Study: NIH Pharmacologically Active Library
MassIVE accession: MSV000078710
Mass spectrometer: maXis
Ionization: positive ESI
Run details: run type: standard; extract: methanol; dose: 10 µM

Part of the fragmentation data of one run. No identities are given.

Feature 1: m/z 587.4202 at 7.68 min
147.1141 = 62
171.1011 = 64
175.1472 = 66
210.1865 = 94
233.0111 = 94
326.2315 = 100
328.1577 = 62
385.2275 = 66
419.3036 = 77
429.4475 = 68
441.3084 = 81
498.8444 = 72
515.4192 = 91
519.2582 = 68
551.5389 = 72
585.3370 = 64
585.4574 = 68
585.5093 = 68

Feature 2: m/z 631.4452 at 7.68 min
103.0614 = 24
175.1182 = 23
185.8829 = 22
189.8632 = 22
195.0737 = 27
202.9663 = 23
226.9623 = 29
236.1327 = 23
251.0860 = 26
277.2890 = 22
281.0535 = 22
297.9473 = 28
301.0405 = 28
317.1393 = 26
356.3426 = 27
401.1517 = 26
586.4499 = 23
631.4360 = 100

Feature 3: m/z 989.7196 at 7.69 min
73.0388 = 7
143.0147 = 30
144.0200 = 9
145.0065 = 7
152.0090 = 6
161.0260 = 10
251.0421 = 14
307.1073 = 44
308.1125 = 14
329.2086 = 8
363.1715 = 100
364.1747 = 31
419.2325 = 58
420.2427 = 15
471.1170 = 9
473.0949 = 8
475.2964 = 22
476.3013 = 9

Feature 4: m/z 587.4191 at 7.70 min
121.1033 = 80
123.1180 = 75
127.1119 = 73
173.1300 = 75
175.1471 = 96
190.1265 = 76
190.1622 = 76
289.1492 = 82
301.1751 = 95
332.3497 = 71
363.3273 = 100
507.5774 = 76
519.2731 = 93
532.4208 = 78
543.5837 = 98
553.0729 = 96
567.5793 = 75
585.4764 = 75

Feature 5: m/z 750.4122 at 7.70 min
118.0887 = 9
135.1128 = 10
167.9937 = 10
234.9840 = 10
321.1821 = 11
487.1828 = 10
537.3831 = 13
575.3635 = 10
693.3453 = 37
694.3566 = 16
695.3510 = 17
696.3575 = 20
709.2925 = 12
709.3766 = 100
710.3763 = 51
711.3760 = 73
712.3824 = 24
713.3865 = 13

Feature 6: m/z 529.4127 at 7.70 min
80.9012 = 19
89.0068 = 19
104.9979 = 79
110.1003 = 17
115.0198 = 47
143.0178 = 100
144.0172 = 19
161.0241 = 47
169.0453 = 21
177.0170 = 25
207.1188 = 17
251.0512 = 21
273.1646 = 17
275.0232 = 19
283.2533 = 20
482.3916 = 16
487.3290 = 33
529.4056 = 56

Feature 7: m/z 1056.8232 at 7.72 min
537.3934 = 100
538.3970 = 95
539.3947 = 54
540.3957 = 14
541.3961 = 3
543.8746 = 2
544.3682 = 3

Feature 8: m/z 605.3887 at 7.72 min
125.1314 = 20
143.0171 = 39
150.0959 = 29
173.1351 = 20
221.0696 = 19
392.3027 = 20
461.3281 = 19
462.2777 = 20
476.2687 = 25
477.4597 = 23
501.0556 = 21
518.3624 = 20
536.9999 = 37
537.3939 = 100
539.3890 = 35
539.4241 = 22
603.4230 = 29
603.5509 = 20

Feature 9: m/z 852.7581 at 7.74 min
115.0215 = 13
115.0905 = 8
118.9270 = 7
133.0305 = 6
135.1172 = 6
143.0145 = 100
149.1342 = 7
161.0273 = 10
163.0183 = 6
207.2073 = 7
226.2219 = 6
275.2011 = 7
319.3011 = 6
329.2126 = 14
330.2117 = 11
337.0466 = 7
338.3436 = 9
537.3939 = 12

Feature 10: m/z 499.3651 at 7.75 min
121.1010 = 73
137.1422 = 61
137.8564 = 73
139.0696 = 81
164.1002 = 61
204.1302 = 68
213.0613 = 61
217.1980 = 87
226.0991 = 61
285.2496 = 77
305.1705 = 100
320.8073 = 71
366.1626 = 68
418.2032 = 77
427.4157 = 64
479.4491 = 77
496.9338 = 73
497.2622 = 63

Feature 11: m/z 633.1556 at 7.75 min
191.9640 = 44
199.1588 = 50
208.0304 = 46
209.0327 = 56
211.0151 = 51
221.9404 = 48
223.0567 = 45
225.0517 = 44
227.0339 = 91
238.1491 = 48
275.1582 = 50
282.0617 = 48
357.0620 = 94
358.0913 = 53
361.0190 = 47
366.2273 = 53
630.4166 = 46
631.4283 = 100

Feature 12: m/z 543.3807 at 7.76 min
134.9423 = 49
162.9313 = 41
164.9287 = 67
180.9464 = 66
182.9375 = 37
216.9789 = 55
218.9943 = 100
230.9990 = 45
234.9544 = 49
241.0152 = 34
247.0034 = 42
252.0230 = 36
329.1048 = 59
331.1259 = 34
405.1386 = 34
509.1491 = 34
540.3863 = 48
541.3834 = 69

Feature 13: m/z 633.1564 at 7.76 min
118.9726 = 23
121.0877 = 21
122.0907 = 21
158.9750 = 18
218.9909 = 20
299.0623 = 22
300.0736 = 19
312.1851 = 24
357.0556 = 20
358.0698 = 20
375.3910 = 21
400.2941 = 19
508.6712 = 20
613.4901 = 21
629.0527 = 25
631.4363 = 37
631.5712 = 20
633.1588 = 100

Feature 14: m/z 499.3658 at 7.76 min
123.1133 = 11
146.9521 = 7
159.1106 = 9
181.1505 = 8
320.8000 = 9
329.1384 = 11
331.1962 = 9
377.2675 = 7
391.4473 = 8
437.4315 = 9
449.2959 = 8
453.3595 = 10
454.2881 = 12
457.2795 = 8
481.4688 = 10
497.3684 = 9
497.4705 = 9
499.3596 = 100

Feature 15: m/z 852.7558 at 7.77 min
97.1022 = 13
115.0185 = 15
133.9789 = 12
135.1119 = 15
139.1306 = 16
143.0145 = 100
161.0238 = 39
166.1231 = 13
282.2755 = 12
313.2833 = 15
326.2559 = 14
335.1307 = 13
338.3401 = 18
403.1665 = 13
463.3348 = 13
537.3912 = 14
538.3995 = 18
573.4733 = 13

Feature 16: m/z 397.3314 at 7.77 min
127.0197 = 66
158.0303 = 77
212.1470 = 61
224.1370 = 71
236.0924 = 66
236.1230 = 89
252.1526 = 71
266.2606 = 95
267.0016 = 71
269.2962 = 62
271.1201 = 95
296.9477 = 100
300.2254 = 75
300.2771 = 79
312.3187 = 73
352.2582 = 73
354.3607 = 62
386.1647 = 62

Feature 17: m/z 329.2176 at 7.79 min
102.9137 = 35
126.9815 = 34
134.9391 = 54
136.9368 = 42
142.9908 = 33
146.9424 = 44
160.9561 = 34
162.9304 = 59
162.9724 = 35
166.9218 = 38
171.0304 = 33
180.9459 = 100
182.9390 = 33
184.9392 = 37
208.9758 = 35
216.9831 = 53
218.9915 = 33
327.2757 = 35

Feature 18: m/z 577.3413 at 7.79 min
168.9328 = 43
186.9483 = 53
240.9594 = 100
242.9550 = 45
409.1445 = 35
410.1462 = 49
411.1380 = 62
503.1710 = 38
519.2086 = 39
520.2147 = 51
535.2438 = 76
537.2333 = 52
537.3046 = 48
538.3101 = 53
544.2941 = 61
575.3383 = 39
575.3822 = 95
577.3337 = 49

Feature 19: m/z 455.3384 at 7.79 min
128.0851 = 100
131.0827 = 66
134.0918 = 54
168.9724 = 82
184.1146 = 64
233.1838 = 59
248.1577 = 63
256.1665 = 61
286.2587 = 64
297.1500 = 57
301.2815 = 66
347.1573 = 68
355.9398 = 54
409.3162 = 77
412.2975 = 57
420.9099 = 79
452.4275 = 64
453.2897 = 70

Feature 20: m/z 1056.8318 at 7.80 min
537.3927 = 84
538.3169 = 3
538.3959 = 100
539.3956 = 46
540.3944 = 17
543.3676 = 2

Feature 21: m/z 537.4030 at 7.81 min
133.0268 = 28
144.9582 = 23
145.0113 = 37
147.8364 = 26
221.1166 = 24
222.8960 = 24
253.0043 = 33
268.7965 = 24
274.8047 = 23
280.1925 = 24
305.3371 = 25
369.2062 = 100
385.3397 = 23
413.4945 = 27
453.9060 = 28
511.4534 = 24
511.9712 = 28
512.2369 = 25

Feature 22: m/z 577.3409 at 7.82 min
107.1461 = 29
168.9323 = 68
170.9302 = 35
186.9479 = 50
240.9549 = 100
242.9525 = 28
293.0742 = 28
333.0523 = 48
335.2617 = 30
410.1442 = 38
411.1371 = 33
503.1867 = 40
519.2095 = 84
520.1953 = 46
535.2346 = 98
537.2345 = 40
537.3191 = 28
547.3663 = 30

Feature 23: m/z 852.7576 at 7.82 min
115.0221 = 33
128.1099 = 23
143.0134 = 100
144.0255 = 18
161.0211 = 21
163.1071 = 18
167.1584 = 18
219.2117 = 23
279.7762 = 27
296.1592 = 19
304.1765 = 21
322.3059 = 18
329.2067 = 51
335.2362 = 21
347.2186 = 19
363.2429 = 18
537.3860 = 28
600.3975 = 19

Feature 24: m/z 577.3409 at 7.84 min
168.9377 = 40
170.9332 = 22
222.9496 = 31
240.9573 = 100
241.9705 = 28
242.9542 = 67
341.0509 = 26
409.1453 = 26
411.1377 = 26
503.1810 = 32
519.2068 = 38
521.1989 = 33
535.2383 = 57
536.2377 = 40
537.2241 = 42
538.2381 = 25
575.3801 = 27
577.3397 = 30

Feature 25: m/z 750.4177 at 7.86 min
278.0943 = 5
317.0309 = 5
387.1932 = 7
487.1884 = 6
632.4337 = 5
653.2917 = 7
654.3425 = 6
655.3183 = 5
677.3088 = 6
693.3473 = 19
694.3472 = 6
695.3430 = 7
696.3517 = 12
709.3790 = 100
710.3830 = 41
711.3842 = 67
712.3810 = 23
713.3724 = 9

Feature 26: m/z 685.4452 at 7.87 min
115.0734 = 14
118.0841 = 17
119.0855 = 15
169.0579 = 13
169.0760 = 12
240.1034 = 12
291.0946 = 13
517.8474 = 13
539.4025 = 16
541.4779 = 13
568.3513 = 13
642.4167 = 14
643.4412 = 14
652.4086 = 15
670.3699 = 12
683.4410 = 13
683.7472 = 18
685.4363 = 100

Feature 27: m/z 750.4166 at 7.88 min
315.0476 = 4
331.1494 = 6
333.0608 = 5
387.2008 = 6
401.1862 = 5
487.1840 = 5
631.4236 = 6
637.2534 = 5
653.3105 = 11
654.3198 = 6
693.3441 = 27
694.3513 = 12
695.3400 = 14
709.3781 = 100
710.3813 = 50
711.3786 = 59
712.3804 = 24
713.3815 = 8

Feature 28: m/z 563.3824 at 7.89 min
70.0072 = 14
144.0828 = 13
180.1338 = 12
191.0079 = 13
291.1046 = 14
315.1705 = 13
323.2784 = 14
330.9568 = 12
331.2248 = 12
369.2126 = 14
459.3542 = 19
505.3318 = 13
511.3001 = 12
515.3090 = 16
521.2812 = 14
555.8130 = 13
561.8233 = 12
563.3766 = 100

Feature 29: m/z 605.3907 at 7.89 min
113.0581 = 26
195.0730 = 26
221.0869 = 35
234.9558 = 27
239.1019 = 28
247.0863 = 24
334.1364 = 27
419.1066 = 24
439.1270 = 28
439.1979 = 32
516.3442 = 26
537.3894 = 100
538.4019 = 44
539.3813 = 28
555.0812 = 30
558.4203 = 28
571.3774 = 26
603.3989 = 25

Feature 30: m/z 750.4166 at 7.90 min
331.1448 = 4
387.2058 = 4
431.1013 = 5
489.1840 = 3
537.3961 = 6
637.2731 = 5
653.3164 = 5
655.3217 = 5
656.3130 = 4
693.3469 = 28
694.3466 = 6
695.3463 = 14
696.3465 = 5
709.3770 = 100
710.3824 = 51
711.3738 = 44
712.3805 = 27
713.3708 = 5

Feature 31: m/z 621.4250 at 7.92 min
170.9296 = 14
170.9447 = 15
186.9548 = 23
224.9422 = 17
240.9552 = 82
241.9587 = 27
242.9553 = 100
244.9601 = 20
409.1445 = 40
411.1406 = 47
412.1447 = 17
537.3931 = 25
538.3927 = 24
577.3305 = 48
578.3373 = 21
579.3333 = 50
580.3229 = 15
621.4177 = 52

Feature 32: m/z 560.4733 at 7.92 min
95.0846 = 62
158.0926 = 74
181.1609 = 68
191.1343 = 71
230.9972 = 66
241.1465 = 59
256.1884 = 65
286.1337 = 60
317.3188 = 90
336.1438 = 69
369.2532 = 66
448.7173 = 60
462.8071 = 62
471.2333 = 59
487.3159 = 68
501.3572 = 60
557.4673 = 100
558.3713 = 75

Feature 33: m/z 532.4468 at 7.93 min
89.0007 = 17
91.0583 = 19
115.0206 = 25
117.0180 = 16
123.0934 = 18
125.0221 = 14
137.1351 = 21
143.0150 = 100
145.0137 = 18
161.0191 = 16
172.8625 = 14
239.9398 = 20
271.1511 = 14
336.1442 = 15
353.9897 = 16
361.7801 = 14
466.3126 = 15
530.4008 = 15

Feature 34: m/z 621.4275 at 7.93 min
103.8527 = 10
124.9331 = 11
149.8543 = 12
186.9503 = 17
222.9452 = 23
240.9568 = 73
241.9569 = 15
242.9549 = 100
409.1493 = 27
411.1422 = 21
412.1541 = 13
537.3946 = 18
538.4022 = 15
553.5491 = 11
577.3243 = 46
578.3280 = 44
579.3285 = 27
621.4216 = 47

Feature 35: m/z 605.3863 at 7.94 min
145.1024 = 28
162.9292 = 21
295.1872 = 24
329.2356 = 27
423.1259 = 25
467.8138 = 32
531.2122 = 23
537.1419 = 27
537.3937 = 100
537.4648 = 24
538.3840 = 43
539.4125 = 30
550.4346 = 26
575.3948 = 23
602.3448 = 21
602.5107 = 23
603.4027 = 49
603.4528 = 38

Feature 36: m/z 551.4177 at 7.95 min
160.1492 = 51
243.0672 = 40
280.1528 = 41
295.1739 = 41
297.2910 = 43
298.3386 = 40
299.0575 = 51
313.1848 = 47
386.2705 = 41
401.2267 = 42
452.7454 = 53
454.4325 = 39
481.2462 = 38
510.3787 = 42
548.3406 = 42
549.2825 = 43
549.3515 = 46
551.4109 = 100

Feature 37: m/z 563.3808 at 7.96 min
126.1464 = 50
137.1375 = 62
167.0840 = 60
239.1391 = 54
251.0351 = 47
282.2696 = 55
309.7634 = 66
310.2996 = 53
312.3013 = 53
328.9724 = 51
369.2039 = 49
388.2485 = 47
397.1625 = 53
460.2426 = 65
519.5657 = 49
561.3590 = 100
561.4014 = 86
561.8600 = 50

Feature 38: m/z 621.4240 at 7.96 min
119.8404 = 20
198.9481 = 21
240.9575 = 100
242.9545 = 87
244.9801 = 22
260.9514 = 25
409.1380 = 54
410.1515 = 25
411.1415 = 63
537.4039 = 35
538.4005 = 22
539.3729 = 24
577.3327 = 63
578.3428 = 30
579.3240 = 23
580.3312 = 25
583.8826 = 22
619.4075 = 35

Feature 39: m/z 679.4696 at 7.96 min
88.0113 = 26
129.0851 = 24
162.9294 = 21
171.1346 = 19
203.9824 = 22
204.0961 = 18
495.2719 = 24
537.3953 = 43
538.3896 = 36
551.3053 = 24
551.3432 = 29
576.3609 = 18
607.3901 = 25
648.4547 = 21
665.4167 = 18
677.4410 = 21
677.7392 = 21
679.4610 = 100

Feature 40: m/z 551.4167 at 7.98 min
133.0933 = 93
171.0459 = 76
180.0697 = 76
189.1666 = 83
219.1115 = 70
231.0307 = 69
258.2252 = 96
266.9982 = 72
298.3508 = 69
299.3532 = 76
300.3631 = 67
305.1075 = 72
327.1875 = 100
342.3175 = 67
430.2674 = 87
443.8990 = 82
535.2292 = 69
549.3819 = 70

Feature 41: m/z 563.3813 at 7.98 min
123.0359 = 18
153.0853 = 18
158.9585 = 15
182.8985 = 17
203.1387 = 18
223.9908 = 18
274.8376 = 17
301.1363 = 16
303.1221 = 15
307.0991 = 15
337.1046 = 16
355.2753 = 24
363.1556 = 17
422.3524 = 22
477.2588 = 16
487.3209 = 18
561.3983 = 66
563.3740 = 100

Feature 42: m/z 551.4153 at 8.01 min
111.1195 = 75
135.0825 = 88
136.0999 = 86
173.0380 = 100
181.9819 = 62
186.0896 = 82
230.9281 = 66
249.0931 = 69
297.2017 = 62
298.3477 = 71
309.1961 = 62
313.1953 = 69
319.9272 = 72
347.1850 = 62
357.1652 = 65
402.1561 = 80
549.3521 = 75
549.8413 = 71

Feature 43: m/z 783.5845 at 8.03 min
106.0613 = 6
111.9584 = 6
122.0923 = 6
123.0942 = 7
301.1360 = 10
302.1429 = 6
347.7864 = 7
393.1627 = 6
393.2941 = 100
394.2996 = 30
395.2994 = 14
397.3215 = 6
410.4855 = 6
413.2650 = 77
414.2690 = 13
415.2711 = 9
618.3862 = 6
781.4988 = 10

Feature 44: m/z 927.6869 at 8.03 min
125.0179 = 4
130.9895 = 4
171.0020 = 6
281.2068 = 4
298.8788 = 4
301.1369 = 4
366.4104 = 4
395.2532 = 4
413.2668 = 11
418.3094 = 4
425.0286 = 4
452.2928 = 4
535.2363 = 6
536.2162 = 4
537.3925 = 100
538.3949 = 29
539.3941 = 6
540.4013 = 6

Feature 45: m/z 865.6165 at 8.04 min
117.0850 = 16
147.1019 = 15
175.1286 = 21
184.8908 = 15
199.1280 = 29
221.9762 = 17
252.8677 = 17
349.2095 = 14
393.2919 = 22
414.2741 = 19
477.2293 = 14
479.1226 = 17
481.3166 = 23
495.2993 = 100
496.3029 = 21
522.8372 = 17
569.8431 = 15
832.5134 = 14

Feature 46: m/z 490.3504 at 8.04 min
102.0917 = 18
111.0337 = 20
158.1256 = 17
238.0326 = 17
249.0664 = 18
251.0826 = 19
263.0651 = 18
267.0233 = 33
305.1273 = 49
306.1361 = 41
355.3436 = 21
361.1861 = 100
362.1909 = 23
381.7931 = 18
413.2643 = 28
418.2634 = 28
488.4561 = 20
488.8125 = 20

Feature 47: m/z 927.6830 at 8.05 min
226.9374 = 11
243.9520 = 13
262.2547 = 22
322.9635 = 12
355.0837 = 11
406.1327 = 10
423.7522 = 12
428.9181 = 12
437.7723 = 11
494.3008 = 11
498.8114 = 11
507.9929 = 11
537.3903 = 100
538.3949 = 24
539.3982 = 13
548.3396 = 15
720.9841 = 15
741.4791 = 12

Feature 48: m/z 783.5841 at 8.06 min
106.0610 = 32
109.1018 = 40
118.0839 = 30
122.0948 = 100
123.0927 = 40
124.0868 = 52
133.0886 = 26
378.3076 = 26
413.2849 = 26
437.2894 = 32
439.2019 = 49
499.6697 = 31
527.2786 = 27
607.8427 = 27
625.4477 = 28
715.4952 = 29
780.4808 = 25
781.5020 = 35

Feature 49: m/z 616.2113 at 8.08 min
175.9591 = 18
226.9529 = 15
240.9557 = 21
242.9489 = 19
269.2277 = 16
276.1594 = 17
358.0498 = 15
372.1550 = 15
409.1423 = 28
454.9758 = 18
560.1299 = 17
561.2692 = 20
562.2045 = 18
575.1749 = 100
575.4247 = 17
576.1908 = 41
577.1797 = 72
577.3369 = 25

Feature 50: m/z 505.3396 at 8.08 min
120.8995 = 55
124.9332 = 64
168.0631 = 78
175.1284 = 95
184.8887 = 100
202.9830 = 58
209.0853 = 59
235.1271 = 67
239.1792 = 63
267.1416 = 66
282.1185 = 53
313.2284 = 53
323.0822 = 56
328.1066 = 58
338.1839 = 62
372.3239 = 62
404.3545 = 63
443.2624 = 84

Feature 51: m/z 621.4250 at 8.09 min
168.9389 = 20
198.9453 = 18
206.1743 = 18
223.9345 = 16
240.9586 = 24
291.0575 = 16
315.1110 = 18
340.3608 = 20
349.3580 = 16
412.9932 = 16
522.3323 = 18
577.1722 = 88
577.3330 = 23
578.1774 = 29
579.3389 = 33
579.5956 = 20
595.3901 = 18
621.4190 = 100

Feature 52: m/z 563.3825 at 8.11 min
144.0806 = 54
158.9641 = 87
226.9459 = 66
241.9700 = 63
246.7833 = 52
288.2324 = 61
303.1295 = 60
321.8491 = 70
351.9372 = 75
418.3660 = 79
469.2921 = 67
482.4653 = 58
483.3050 = 55
517.3768 = 61
560.3843 = 57
561.3350 = 63
561.3932 = 100
561.5036 = 52

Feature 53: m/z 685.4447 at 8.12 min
101.0623 = 77
207.0158 = 75
239.0796 = 74
321.2022 = 96
350.9847 = 65
359.0249 = 100
364.7499 = 65
385.1476 = 73
413.2510 = 77
425.7085 = 68
440.2089 = 75
487.3729 = 65
569.7460 = 65
590.1210 = 74
600.8550 = 65
603.0623 = 83
663.1321 = 70
682.3984 = 75

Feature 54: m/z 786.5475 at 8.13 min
48.0466 = 8
63.9029 = 8
107.0676 = 13
122.0951 = 100
123.0938 = 27
124.0861 = 40
135.0058 = 9
215.1343 = 8
349.8520 = 8
383.1386 = 10
439.1868 = 10
493.3008 = 9
495.2595 = 33
496.2617 = 9
551.3257 = 19
552.3365 = 9
608.3917 = 9
663.4442 = 9

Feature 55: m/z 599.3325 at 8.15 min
148.0733 = 61
224.0319 = 54
238.1143 = 61
243.1687 = 54
270.1124 = 51
282.8701 = 59
311.2914 = 100
322.1514 = 59
340.3488 = 53
342.3571 = 53
359.3715 = 54
363.2039 = 51
401.4604 = 58
423.3417 = 51
463.3546 = 62
463.7488 = 63
596.3937 = 62
597.4866 = 99

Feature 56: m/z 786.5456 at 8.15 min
59.9561 = 6
70.8891 = 6
91.0771 = 6
112.0042 = 9
122.0949 = 100
123.0980 = 22
124.0855 = 51
165.8686 = 7
320.1112 = 7
439.1971 = 15
495.2633 = 28
551.3211 = 12
552.3247 = 10
607.3738 = 9
663.4631 = 10
685.4297 = 8
783.4982 = 7
786.5342 = 15

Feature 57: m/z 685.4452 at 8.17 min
231.1480 = 43
257.2307 = 46
335.2205 = 49
337.7470 = 44
353.2063 = 46
354.6779 = 44
439.2021 = 55
440.2083 = 59
470.1701 = 48
484.9758 = 43
497.2664 = 43
553.3264 = 66
554.3278 = 47
567.3171 = 53
590.0089 = 44
678.8611 = 44
682.1945 = 45
683.4283 = 100

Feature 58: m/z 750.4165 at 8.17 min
271.0882 = 3
331.1407 = 5
473.1414 = 3
487.1723 = 4
631.4177 = 3
653.3002 = 7
653.3066 = 8
685.4283 = 4
686.4410 = 4
693.3448 = 17
694.3441 = 9
695.3482 = 14
696.3439 = 5
709.3743 = 100
710.3784 = 51
711.3785 = 58
712.3779 = 31
713.3788 = 9

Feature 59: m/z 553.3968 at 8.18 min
129.9498 = 25
151.1504 = 22
176.0296 = 29
193.0788 = 24
225.0727 = 21
258.1317 = 25
264.2012 = 24
283.1780 = 26
285.2113 = 25
298.3438 = 49
314.1810 = 32
324.2588 = 23
388.2743 = 29
466.2509 = 24
484.3492 = 25
550.8439 = 24
551.3562 = 100
551.6138 = 40

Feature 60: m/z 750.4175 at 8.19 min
236.1170 = 16
387.2103 = 6
521.2186 = 5
523.2151 = 5
631.4391 = 5
653.3145 = 8
654.3337 = 5
685.4407 = 6
693.3461 = 28
693.4232 = 5
694.3525 = 11
695.3524 = 13
696.3568 = 8
709.3809 = 100
710.3838 = 57
711.3793 = 71
712.3786 = 28
713.3754 = 7

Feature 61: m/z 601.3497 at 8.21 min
147.1164 = 72
197.1221 = 67
220.9927 = 100
229.1080 = 90
232.0943 = 73
240.9476 = 87
240.9742 = 78
250.9880 = 73
462.2906 = 69
481.2903 = 69
495.3175 = 76
517.3930 = 81
581.5959 = 73
589.1226 = 99
598.4006 = 76
598.8730 = 100
599.3260 = 79
599.3916 = 76

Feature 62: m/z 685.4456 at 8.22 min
384.1368 = 1
408.0895 = 1
424.8849 = 1
441.2147 = 1
497.2774 = 1
552.3364 = 1
682.4273 = 1
683.4259 = 1
685.4354 = 100

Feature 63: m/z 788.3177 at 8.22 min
118.0655 = 14
122.0956 = 100
123.0922 = 19
124.0842 = 72
125.0935 = 16
157.1036 = 13
180.0789 = 70
181.0816 = 28
236.1176 = 65
237.1224 = 35
385.0630 = 14
495.2664 = 43
496.2683 = 24
551.3327 = 47
552.3189 = 25
608.3854 = 17
664.4475 = 18
709.3927 = 15

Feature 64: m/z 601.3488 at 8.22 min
118.0821 = 71
124.0938 = 75
184.8854 = 59
272.1456 = 77
277.1760 = 62
307.1558 = 89
367.2375 = 82
419.4132 = 75
475.2008 = 68
529.1371 = 95
537.0091 = 71
537.3966 = 66
544.1682 = 61
598.3519 = 79
598.8583 = 100
598.9167 = 64
599.0580 = 73
599.4075 = 80

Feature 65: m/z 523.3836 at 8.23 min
119.9168 = 32
143.0195 = 27
146.8341 = 32
184.8878 = 25
185.1236 = 24
200.1235 = 26
252.8550 = 30
261.1412 = 36
265.0898 = 25
292.1180 = 26
369.2047 = 25
406.1578 = 25
408.4032 = 23
505.3061 = 30
516.5805 = 24
520.5873 = 24
521.3322 = 25
523.3768 = 100

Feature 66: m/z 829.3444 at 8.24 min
180.0792 = 57
181.0821 = 6
236.1164 = 100
237.1185 = 22
238.1201 = 2
275.9880 = 2
293.9984 = 2
575.2424 = 8
576.2471 = 3
577.2431 = 4
788.3001 = 3
789.3025 = 2

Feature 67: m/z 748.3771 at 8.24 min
180.0780 = 15
205.0746 = 8
236.1158 = 100
237.1195 = 17
333.0649 = 5
458.1845 = 5
513.2609 = 12
514.2564 = 7
571.2385 = 5
685.4297 = 9
693.3390 = 19
694.3524 = 9
695.3459 = 10
696.3196 = 5
709.3747 = 79
710.3828 = 34
711.3786 = 30
712.3802 = 6

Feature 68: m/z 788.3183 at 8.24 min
122.0955 = 100
123.0934 = 21
124.0865 = 32
180.0799 = 23
181.1071 = 10
226.9463 = 12
236.1136 = 49
237.1160 = 22
383.1296 = 14
495.2591 = 41
496.2647 = 10
496.2772 = 13
551.3205 = 31
552.3338 = 11
607.3892 = 24
663.4525 = 18
664.4406 = 10
786.5165 = 11

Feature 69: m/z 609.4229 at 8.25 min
116.1131 = 57
122.0962 = 49
123.0975 = 46
147.0724 = 46
242.9516 = 48
252.1203 = 53
282.2861 = 48
286.0459 = 46
355.0570 = 49
369.2031 = 57
441.2351 = 56
539.3821 = 51
569.4655 = 55
583.3038 = 47
606.9114 = 54
607.2974 = 54
607.4041 = 100
607.8789 = 53

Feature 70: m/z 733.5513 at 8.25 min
115.0688 = 40
158.9650 = 40
180.0785 = 100
181.0869 = 49
216.9246 = 45
236.1142 = 82
402.2307 = 40
408.2368 = 51
422.1062 = 44
462.7939 = 39
466.2944 = 39
476.3104 = 48
495.2418 = 45
496.8434 = 44
542.3430 = 41
607.4249 = 48
703.2117 = 47
706.2234 = 44

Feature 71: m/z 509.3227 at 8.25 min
123.1174 = 39
145.0805 = 43
151.1115 = 44
171.1081 = 49
275.7816 = 39
358.7948 = 51
361.7794 = 39
371.1715 = 42
375.2281 = 43
380.8005 = 41
389.7980 = 46
407.1637 = 39
408.7839 = 45
438.3217 = 45
465.1390 = 45
492.2711 = 42
506.3380 = 68
507.3262 = 100

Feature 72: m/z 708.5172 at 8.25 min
127.0485 = 25
191.0296 = 25
327.0724 = 32
367.7894 = 25
383.1425 = 28
439.2002 = 92
440.2200 = 38
441.1849 = 28
492.3859 = 27
495.2666 = 100
496.2627 = 35
551.3261 = 57
607.3849 = 52
608.3937 = 43
663.4429 = 32
691.7629 = 26
705.4885 = 30
706.4949 = 26

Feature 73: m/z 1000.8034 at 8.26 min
383.1387 = 3
439.2015 = 21
440.2052 = 8
441.2076 = 2
495.2643 = 100
496.2676 = 30
497.2711 = 4
551.3273 = 59
552.3295 = 30
553.3305 = 6
607.3896 = 88
608.3923 = 29
609.3969 = 7
663.4523 = 64
664.4536 = 34
665.4584 = 5

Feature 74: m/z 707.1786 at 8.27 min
109.0917 = 19
193.1185 = 19
224.0806 = 21
268.0000 = 23
269.0025 = 26
359.3354 = 19
383.1390 = 40
439.1957 = 100
440.2121 = 25
495.2656 = 51
497.2666 = 25
551.3251 = 87
552.3140 = 19
553.3136 = 23
607.3808 = 35
608.3884 = 55
663.4480 = 40
664.4398 = 28
